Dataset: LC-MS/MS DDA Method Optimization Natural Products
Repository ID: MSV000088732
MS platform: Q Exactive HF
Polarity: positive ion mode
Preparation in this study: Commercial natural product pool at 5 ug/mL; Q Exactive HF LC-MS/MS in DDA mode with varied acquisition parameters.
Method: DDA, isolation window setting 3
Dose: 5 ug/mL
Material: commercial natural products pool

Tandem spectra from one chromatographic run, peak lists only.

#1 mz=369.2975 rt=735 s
58.9906: 32
64.9780: 73
73.0287: 45
74.0970: 247
369.3001: 999

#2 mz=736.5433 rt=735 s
54.9945: 22
57.0707: 132
64.9781: 105
74.0970: 999
75.1005: 34
85.0989: 25
90.9772: 225
158.9639: 113
214.1844: 22
226.9520: 162
227.9539: 24
303.3199: 23
383.1420: 36
439.2008: 36
440.2044: 22
480.3055: 23
495.2651: 80
551.3317: 50

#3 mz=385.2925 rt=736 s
52.0724: 26
64.9781: 62
74.0972: 153
83.0862: 28
385.2925: 999

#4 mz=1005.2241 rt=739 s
70.9274: 53
74.0973: 83
90.9772: 567
92.0434: 56
149.0973: 57
158.9640: 456
187.9869: 55
189.0495: 56
221.8072: 74
221.8289: 86
226.9515: 773
251.2173: 56
265.9611: 65
362.9274: 180
811.2066: 53
1005.2272: 999

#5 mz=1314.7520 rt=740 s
90.9772: 176
158.9642: 291
226.9516: 999
227.9555: 26
294.9379: 53
362.9261: 247
430.9137: 291
498.9025: 94
566.8878: 73
634.8740: 26

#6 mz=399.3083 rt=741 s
57.0706: 21
64.9781: 26
71.9152: 15
74.0970: 140
78.9584: 18
89.0783: 19
136.0289: 18
275.0444: 19
303.3265: 78
311.2946: 45
399.3089: 999

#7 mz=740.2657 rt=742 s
90.9771: 909
129.9878: 999
158.9642: 491
226.9515: 731
265.9622: 991
316.0183: 289
317.0275: 459
318.0342: 529
438.0917: 304
439.0998: 485
467.0958: 309
468.1015: 308
594.2071: 301
595.2141: 284
680.2433: 575
681.2495: 640
709.2443: 273
740.2656: 424

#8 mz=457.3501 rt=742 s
51.0225: 25
64.9781: 75
74.0971: 116
90.9772: 57
118.9715: 29
171.0141: 81
184.8889: 86
184.9798: 45
197.0662: 40
252.8757: 40
287.0411: 25
453.2356: 23
457.3479: 999

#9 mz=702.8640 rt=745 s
90.9771: 716
158.9642: 630
226.9515: 999
227.9549: 26
294.9388: 26
362.9263: 51

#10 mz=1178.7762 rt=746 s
90.9771: 283
158.9641: 410
226.9514: 999
227.9550: 25
294.9395: 65
303.3261: 32
362.9262: 277
430.9135: 279
498.9002: 66
566.8894: 36

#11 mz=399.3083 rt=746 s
64.9780: 46
74.0972: 156
128.9531: 20
190.9138: 18
303.3450: 19
311.2946: 37
399.3093: 999

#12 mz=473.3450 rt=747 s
62.9825: 24
64.9781: 167
74.0970: 108
77.8761: 19
90.9770: 76
132.9872: 92
135.0029: 234
158.9631: 24
200.9529: 36
208.0703: 21
270.9783: 24
303.3099: 21
303.3430: 34
473.3450: 999

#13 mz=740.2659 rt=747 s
74.0971: 253
90.9771: 814
129.9878: 963
158.9641: 534
226.9516: 744
265.9623: 999
316.0202: 285
317.0273: 384
318.0360: 355
438.0908: 303
439.1003: 378
467.0978: 247
468.1016: 277
594.2109: 247
595.2101: 282
680.2422: 546
681.2512: 502
740.2663: 435

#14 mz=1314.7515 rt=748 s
90.9772: 190
158.9642: 326
226.9517: 999
227.9549: 28
294.9390: 56
362.9263: 287
430.9142: 347
431.9167: 20
498.9019: 106
566.8894: 76
634.8749: 36

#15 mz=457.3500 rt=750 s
64.9781: 74
74.0971: 76
78.9914: 23
90.9772: 60
110.9806: 24
116.1161: 21
171.0141: 92
183.9353: 22
184.8895: 78
184.9806: 55
197.0668: 35
241.2113: 25
252.8766: 45
457.3512: 999

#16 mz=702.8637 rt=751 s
90.9771: 657
158.9642: 569
226.9515: 999
227.9548: 22
294.9389: 29
362.9260: 51

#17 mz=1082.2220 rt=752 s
90.9771: 514
129.9876: 400
158.9641: 488
180.8364: 34
197.9747: 146
226.9262: 52
226.9516: 999
265.9622: 685
294.9383: 43
303.3215: 69
340.0155: 56
362.9258: 226
401.9377: 222
430.9132: 129
469.9240: 107
471.3430: 62
590.1403: 66
1082.2202: 526

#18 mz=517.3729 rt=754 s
52.9464: 24
62.9824: 29
64.9779: 74
74.0971: 71
75.8967: 22
90.9772: 218
107.9671: 84
158.9640: 146
159.9260: 26
176.9232: 27
177.0501: 32
226.9517: 52
303.3068: 31
303.3424: 78
408.1225: 29
452.0055: 24
469.2897: 25
517.3717: 999

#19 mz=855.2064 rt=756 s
64.9779: 35
74.0970: 23
90.9772: 131
91.0577: 21
95.0201: 48
95.1317: 30
103.0286: 14
106.9510: 15
107.9671: 25
158.9644: 109
175.0345: 30
217.8253: 38
226.9517: 192
226.9765: 19
242.9264: 32
243.9422: 34
311.0102: 23
855.2063: 999

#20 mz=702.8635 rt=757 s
90.9771: 704
158.9642: 597
226.9515: 999
227.9549: 24
294.9388: 28
362.9262: 60

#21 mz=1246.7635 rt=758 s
90.9772: 209
158.9642: 331
226.9515: 999
227.9557: 32
294.9393: 56
362.9264: 274
430.9140: 332
431.9202: 21
498.9021: 87
566.8881: 58
634.8757: 22

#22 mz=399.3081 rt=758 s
62.9823: 20
64.9781: 62
74.0970: 120
79.9092: 15
154.0992: 20
219.0538: 68
277.8689: 18
303.3379: 23
311.2949: 39
363.0472: 18
399.3096: 999

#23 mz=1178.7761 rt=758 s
90.9771: 267
158.9641: 348
226.9515: 999
227.9559: 25
294.9389: 56
362.9261: 275
430.9135: 294
498.9019: 80
566.8879: 37

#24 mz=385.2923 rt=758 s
64.9782: 122
74.0970: 130
90.9772: 30
210.0823: 27
248.9743: 28
385.2932: 999

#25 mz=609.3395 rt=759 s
64.9781: 238
74.0968: 107
90.9770: 153
129.9877: 35
132.9872: 145
135.0029: 356
158.9642: 56
200.9535: 138
216.9911: 160
226.9513: 62
270.9785: 82
281.2976: 37
282.2804: 70
283.2635: 59
303.3155: 48
472.3448: 219
473.3503: 57
609.3382: 999

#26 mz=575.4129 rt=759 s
62.9825: 28
63.9334: 42
63.9370: 23
64.9782: 56
74.0972: 57
90.9771: 63
129.9882: 61
158.9646: 36
232.1608: 24
276.1175: 19
303.3172: 53
304.9856: 19
371.1609: 123
575.4134: 999

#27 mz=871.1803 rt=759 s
64.9781: 37
74.0972: 53
90.9772: 816
113.0773: 29
158.9641: 609
190.9707: 47
226.9517: 999
326.9451: 43
345.3854: 29
362.9261: 145
430.9120: 61
498.4197: 34

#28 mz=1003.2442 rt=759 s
73.0475: 39
90.9772: 51
91.0581: 46
158.9647: 31
225.0427: 18
226.9513: 60
285.0084: 17
287.0092: 14
299.0631: 16
300.0633: 10
301.0608: 14
303.3362: 26
355.0703: 14
357.0684: 19
359.0273: 16
361.0248: 11
362.9276: 12
1003.2448: 999

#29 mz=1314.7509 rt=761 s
90.9772: 181
158.9642: 282
226.9516: 999
227.9547: 25
294.9393: 52
362.9263: 268
430.9139: 290
498.9014: 95
566.8884: 72
634.8731: 31

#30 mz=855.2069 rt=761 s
73.0474: 23
74.0971: 17
90.9773: 67
91.0577: 24
95.0200: 43
95.1319: 19
135.0029: 17
158.9641: 60
175.0341: 13
213.7913: 14
217.9346: 18
217.9595: 29
226.9516: 109
242.9258: 24
301.0638: 13
311.0096: 17
840.1758: 14
855.2063: 999
